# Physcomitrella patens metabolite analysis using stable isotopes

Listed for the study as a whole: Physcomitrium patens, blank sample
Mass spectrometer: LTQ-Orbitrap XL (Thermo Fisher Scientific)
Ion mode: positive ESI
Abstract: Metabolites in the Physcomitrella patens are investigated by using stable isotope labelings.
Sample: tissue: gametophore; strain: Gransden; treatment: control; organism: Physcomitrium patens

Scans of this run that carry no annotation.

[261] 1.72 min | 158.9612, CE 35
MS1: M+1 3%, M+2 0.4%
97.0086: 9999
117.0402: 3569
115.0362: 1764
107.0583: 1047
118.0095: 850
128.9679: 807
101.0726: 288

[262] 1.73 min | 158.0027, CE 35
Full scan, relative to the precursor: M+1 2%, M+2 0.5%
117.0063: 9999
107.0308: 2832

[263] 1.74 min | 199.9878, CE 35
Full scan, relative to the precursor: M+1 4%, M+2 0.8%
158.9746: 9999
176.9882: 294

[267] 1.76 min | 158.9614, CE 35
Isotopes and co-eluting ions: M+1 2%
97.0450: 9999
117.0391: 3203
115.0118: 1703
107.0174: 882
128.9730: 811
118.0116: 695
100.9714: 323

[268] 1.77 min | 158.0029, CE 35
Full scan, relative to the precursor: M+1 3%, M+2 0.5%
117.0223: 9999
107.0332: 2854

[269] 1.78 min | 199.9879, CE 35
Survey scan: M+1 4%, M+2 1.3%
158.9402: 9999
176.8865: 355

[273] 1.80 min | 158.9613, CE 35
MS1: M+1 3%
97.0293: 9999
114.9739: 2012
117.0379: 1177
118.1102: 837
128.9775: 767
107.0300: 373
100.9825: 282

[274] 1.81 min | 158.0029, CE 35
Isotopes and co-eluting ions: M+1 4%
117.0297: 9999
107.0611: 2780

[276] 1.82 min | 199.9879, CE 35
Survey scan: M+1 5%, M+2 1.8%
158.9848: 9999
176.8462: 333

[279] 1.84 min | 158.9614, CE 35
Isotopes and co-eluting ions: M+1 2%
96.9924: 9999
117.0242: 2993
114.9438: 1883
118.0083: 798
107.0410: 779
128.9566: 751
100.9767: 302

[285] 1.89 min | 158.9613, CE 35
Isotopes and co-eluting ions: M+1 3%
97.0330: 9999
116.9884: 2602
114.9671: 1948
129.0515: 845
117.9939: 806
107.0563: 726
101.0020: 333

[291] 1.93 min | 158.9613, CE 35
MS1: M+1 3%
97.0168: 9999
117.0107: 2986
114.9456: 1946
107.0159: 901
129.0217: 874
118.0372: 771
101.0462: 305

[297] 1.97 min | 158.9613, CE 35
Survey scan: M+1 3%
97.0478: 9999
117.0122: 3755
115.0317: 1716
107.0583: 1019
129.0737: 788
118.0163: 764
101.0634: 301

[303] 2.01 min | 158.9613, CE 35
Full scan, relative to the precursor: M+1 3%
97.0264: 9999
117.0411: 2632
114.9634: 2080
128.9735: 823
118.0712: 756
107.0344: 745
100.9862: 347

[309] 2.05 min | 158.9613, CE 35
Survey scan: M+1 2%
97.0281: 9999
117.0191: 2881
115.0472: 1820
118.0093: 839
129.0029: 823
107.0513: 796
101.0541: 296

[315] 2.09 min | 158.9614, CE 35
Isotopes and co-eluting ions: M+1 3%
96.9933: 9999
117.0164: 3452
114.9938: 1792
107.0397: 911
128.9676: 815
118.0926: 770
100.9201: 364

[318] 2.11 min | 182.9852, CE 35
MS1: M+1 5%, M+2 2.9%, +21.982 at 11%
141.9814: 9999
138.9384: 544
159.7876: 245

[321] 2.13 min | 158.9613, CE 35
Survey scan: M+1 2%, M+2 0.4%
97.0471: 9999
117.0119: 4170
114.9538: 1900
107.0592: 1199
118.0328: 782
128.9435: 700
101.0414: 318

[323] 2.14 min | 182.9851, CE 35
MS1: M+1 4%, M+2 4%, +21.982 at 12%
141.9926: 9999
139.0984: 525
159.8488: 211

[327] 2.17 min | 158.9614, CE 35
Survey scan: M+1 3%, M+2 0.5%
97.0301: 9999
117.0049: 3925
115.0085: 1726
107.0403: 1080
128.9767: 845
117.9952: 823
101.0715: 337

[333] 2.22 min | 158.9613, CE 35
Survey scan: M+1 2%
97.0436: 9999
117.0100: 3056
114.9553: 1878
107.0863: 860
118.0306: 823
128.9830: 748
100.9973: 276

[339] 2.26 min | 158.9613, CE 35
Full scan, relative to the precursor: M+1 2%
97.0520: 9999
117.0253: 3427
114.9979: 1698
107.0911: 1022
118.0041: 806
128.9973: 765
100.9896: 347

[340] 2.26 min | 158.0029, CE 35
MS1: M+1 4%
117.0056: 9999
107.0243: 2722

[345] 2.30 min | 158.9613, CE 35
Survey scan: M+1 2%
97.0218: 9999
117.0427: 2676
114.9646: 1926
129.0582: 791
107.0779: 752
118.0282: 699
101.0385: 270

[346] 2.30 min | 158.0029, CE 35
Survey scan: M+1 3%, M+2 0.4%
117.0452: 9999
107.0887: 2878

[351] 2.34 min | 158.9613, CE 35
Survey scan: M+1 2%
97.0395: 9999
117.0272: 3759
115.0099: 1670
107.0288: 1006
118.0535: 809
128.9889: 729
100.9721: 340

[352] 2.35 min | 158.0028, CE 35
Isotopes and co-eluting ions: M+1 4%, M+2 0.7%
116.9998: 9999
107.0449: 2995

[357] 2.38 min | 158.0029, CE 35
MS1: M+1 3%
117.0620: 9999
107.0275: 2995

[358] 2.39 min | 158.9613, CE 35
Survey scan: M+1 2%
97.0410: 9999
117.0395: 3222
114.9814: 1831
107.0538: 947
118.0443: 809
128.9899: 748
101.0967: 285

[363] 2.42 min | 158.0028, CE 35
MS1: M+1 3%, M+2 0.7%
117.0504: 9999
107.0520: 2959

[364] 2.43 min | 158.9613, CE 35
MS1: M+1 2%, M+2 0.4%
97.0504: 9999
117.0399: 4143
115.0236: 1583
107.0294: 1265
128.9872: 854
118.0138: 806
101.0793: 298

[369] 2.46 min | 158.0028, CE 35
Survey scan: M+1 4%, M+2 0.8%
117.0044: 9999
107.0126: 2900

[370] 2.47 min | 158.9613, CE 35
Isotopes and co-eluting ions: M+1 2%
97.0590: 9999
117.0407: 3515
114.9560: 1999
107.0977: 940
128.9740: 851
118.0743: 789
100.9755: 316

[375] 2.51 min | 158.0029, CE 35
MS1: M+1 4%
117.0165: 9999
107.0587: 2854

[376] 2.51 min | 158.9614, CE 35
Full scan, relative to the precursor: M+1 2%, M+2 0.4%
97.0376: 9999
117.0311: 3835
114.9606: 2018
107.0722: 1077
118.0231: 851
128.9667: 768
101.0210: 320

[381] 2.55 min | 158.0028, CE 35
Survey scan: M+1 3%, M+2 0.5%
117.0417: 9999
107.0772: 2905

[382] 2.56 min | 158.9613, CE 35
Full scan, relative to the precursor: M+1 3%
97.0555: 9999
117.0160: 3571
114.9547: 1860
107.0373: 1006
118.0158: 854
129.0632: 804
101.0303: 316

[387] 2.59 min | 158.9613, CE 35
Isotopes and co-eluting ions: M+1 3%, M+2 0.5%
97.0708: 9999
117.0481: 3581
114.9683: 1780
107.0373: 1000
128.9931: 795
118.0120: 757
100.9988: 262

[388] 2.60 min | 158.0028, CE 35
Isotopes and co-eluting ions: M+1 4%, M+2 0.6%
117.0338: 9999
107.0892: 2751

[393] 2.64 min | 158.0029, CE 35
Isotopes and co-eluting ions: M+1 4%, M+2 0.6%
116.9990: 9999
107.0711: 2964
